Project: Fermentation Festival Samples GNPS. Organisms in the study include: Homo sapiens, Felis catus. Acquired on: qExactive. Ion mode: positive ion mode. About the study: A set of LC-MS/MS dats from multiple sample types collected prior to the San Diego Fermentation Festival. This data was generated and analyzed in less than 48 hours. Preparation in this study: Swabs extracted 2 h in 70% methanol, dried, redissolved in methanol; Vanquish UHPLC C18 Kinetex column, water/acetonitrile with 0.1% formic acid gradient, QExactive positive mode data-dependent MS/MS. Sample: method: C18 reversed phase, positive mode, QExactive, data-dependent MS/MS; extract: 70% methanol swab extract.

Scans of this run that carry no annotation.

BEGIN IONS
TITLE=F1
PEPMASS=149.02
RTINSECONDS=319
149.0233 321
121.0287 47
105.0338 999
END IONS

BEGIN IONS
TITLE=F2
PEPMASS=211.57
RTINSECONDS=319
197.0119 793
179.0012 195
160.9905 31
105.0338 999
END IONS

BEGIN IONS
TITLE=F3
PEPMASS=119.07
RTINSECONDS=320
119.0686 999
117.0702 78
106.0486 30
END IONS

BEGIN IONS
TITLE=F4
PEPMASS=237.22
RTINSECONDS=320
237.2209 895
219.2104 999
163.1478 286
149.1323 588
137.1325 274
135.1167 753
123.1168 391
121.1012 742
109.1014 466
107.0857 387
END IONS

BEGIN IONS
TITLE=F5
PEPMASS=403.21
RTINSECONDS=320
403.2066 999
343.1871 297
284.2663 119
283.1661 115
261.1844 214
177.0905 215
163.0751 713
159.0411 146
137.0595 884
105.0335 70
END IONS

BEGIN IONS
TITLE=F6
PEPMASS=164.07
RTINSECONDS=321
106.0371 999
105.0338 438
END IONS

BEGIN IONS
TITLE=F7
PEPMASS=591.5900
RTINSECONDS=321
317.1747 653
227.1268 657
201.9029 659
189.1115 999
149.0959 761
139.0750 824
133.0857 998
125.0959 824
109.0648 679
107.0859 651
END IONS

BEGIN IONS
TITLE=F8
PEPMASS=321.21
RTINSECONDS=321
261.1849 47
177.0908 139
163.0751 512
145.0644 49
137.0596 999
131.0491 153
END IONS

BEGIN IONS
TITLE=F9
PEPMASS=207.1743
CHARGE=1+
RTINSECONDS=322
207.1741 119
189.1636 74
133.1011 106
107.0858 999
105.0702 130
END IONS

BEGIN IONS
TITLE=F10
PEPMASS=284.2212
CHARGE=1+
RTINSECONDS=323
235.1689 70
207.1741 999
189.1635 193
133.1011 69
107.0857 461
105.0701 84
END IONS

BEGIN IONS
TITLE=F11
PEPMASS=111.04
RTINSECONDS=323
111.0918 185
111.0806 999
111.0443 564
END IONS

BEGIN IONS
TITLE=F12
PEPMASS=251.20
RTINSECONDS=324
251.2003 562
233.1893 497
215.1791 580
205.1946 439
191.1793 999
135.1167 666
123.0805 511
121.1014 687
109.1014 392
107.0857 381
END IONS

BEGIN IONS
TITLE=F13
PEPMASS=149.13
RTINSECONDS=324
149.1324 72
121.0285 62
105.0337 999
END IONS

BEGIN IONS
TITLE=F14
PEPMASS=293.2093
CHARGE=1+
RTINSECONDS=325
293.2088 999
275.2004 209
247.2052 339
163.1117 127
151.1116 315
149.0958 139
149.0231 214
137.0594 162
107.0857 139
105.0701 104
END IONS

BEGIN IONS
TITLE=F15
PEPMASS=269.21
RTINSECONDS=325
251.1995 125
233.1895 194
215.1791 267
205.1946 603
149.1326 288
135.1167 742
123.1168 260
121.1012 999
109.1012 363
107.0857 378
END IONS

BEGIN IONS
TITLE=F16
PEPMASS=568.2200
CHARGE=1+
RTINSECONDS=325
193.0857 134
149.0596 999
105.0337 130
END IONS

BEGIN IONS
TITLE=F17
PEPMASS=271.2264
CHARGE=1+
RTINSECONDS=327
217.1944 529
135.1167 338
133.1010 394
127.1118 999
123.1168 361
121.1012 306
113.0963 867
111.1170 304
109.1015 891
107.0856 311
END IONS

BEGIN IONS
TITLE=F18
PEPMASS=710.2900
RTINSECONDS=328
368.1439 521
367.1413 972
366.1388 999
365.1353 525
163.0750 52
105.0336 51
END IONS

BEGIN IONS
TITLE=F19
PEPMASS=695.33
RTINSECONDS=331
415.0837 59
397.0706 66
353.1767 409
335.1661 999
333.1501 97
311.0568 225
293.0467 97
253.0154 114
163.0751 607
105.0337 307
END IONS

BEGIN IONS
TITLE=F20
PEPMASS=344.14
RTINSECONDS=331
164.0785 959
163.0751 969
106.0370 520
105.0338 999
END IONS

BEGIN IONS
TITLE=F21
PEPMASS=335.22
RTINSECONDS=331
335.2189 957
312.0608 202
254.0182 999
253.0155 366
236.0077 376
235.0054 193
213.9868 185
212.9844 202
151.9868 186
150.9839 215
END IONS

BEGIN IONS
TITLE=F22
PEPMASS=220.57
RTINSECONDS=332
215.0225 107
197.0120 290
179.0012 109
163.0751 222
105.0338 999
END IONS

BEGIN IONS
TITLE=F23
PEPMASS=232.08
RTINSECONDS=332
215.0224 217
197.0119 558
179.0012 110
163.0751 75
105.0338 999
END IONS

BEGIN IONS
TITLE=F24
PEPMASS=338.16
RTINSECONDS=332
333.1745 243
320.1963 83
299.1154 57
295.0849 123
295.0277 89
281.1060 144
255.0894 122
197.0118 182
163.0752 416
105.0338 999
END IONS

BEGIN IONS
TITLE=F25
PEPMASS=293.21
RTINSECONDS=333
293.2106 534
275.1998 247
253.0152 199
223.1327 216
212.9844 262
163.1116 244
151.1116 999
150.9840 184
149.0961 187
107.0857 152
END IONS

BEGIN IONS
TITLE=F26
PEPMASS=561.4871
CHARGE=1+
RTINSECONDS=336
561.4869 999
543.4764 468
419.3882 303
405.3724 261
321.2782 264
307.2627 346
293.2470 232
133.0859 428
121.0648 248
109.1014 407
END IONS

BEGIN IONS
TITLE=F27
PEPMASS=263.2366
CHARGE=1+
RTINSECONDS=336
263.2365 950
245.2260 999
175.1481 239
161.1323 276
147.1166 255
133.1011 270
123.1169 324
121.1012 281
119.0856 239
109.1014 578
END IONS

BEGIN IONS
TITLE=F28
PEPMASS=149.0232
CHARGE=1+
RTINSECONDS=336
149.0232 999
121.0285 166
111.0444 15
107.0856 6
105.0338 155
END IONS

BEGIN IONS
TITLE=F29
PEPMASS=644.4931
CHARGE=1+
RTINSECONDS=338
177.1118 214
133.0858 999
131.0703 36
117.0911 129
113.1327 32
111.1170 80
END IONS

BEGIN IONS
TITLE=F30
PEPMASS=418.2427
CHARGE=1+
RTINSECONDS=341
271.0804 63
243.0858 82
225.0751 84
215.0182 351
187.0234 999
169.0128 687
159.0285 489
141.0180 409
123.0075 98
END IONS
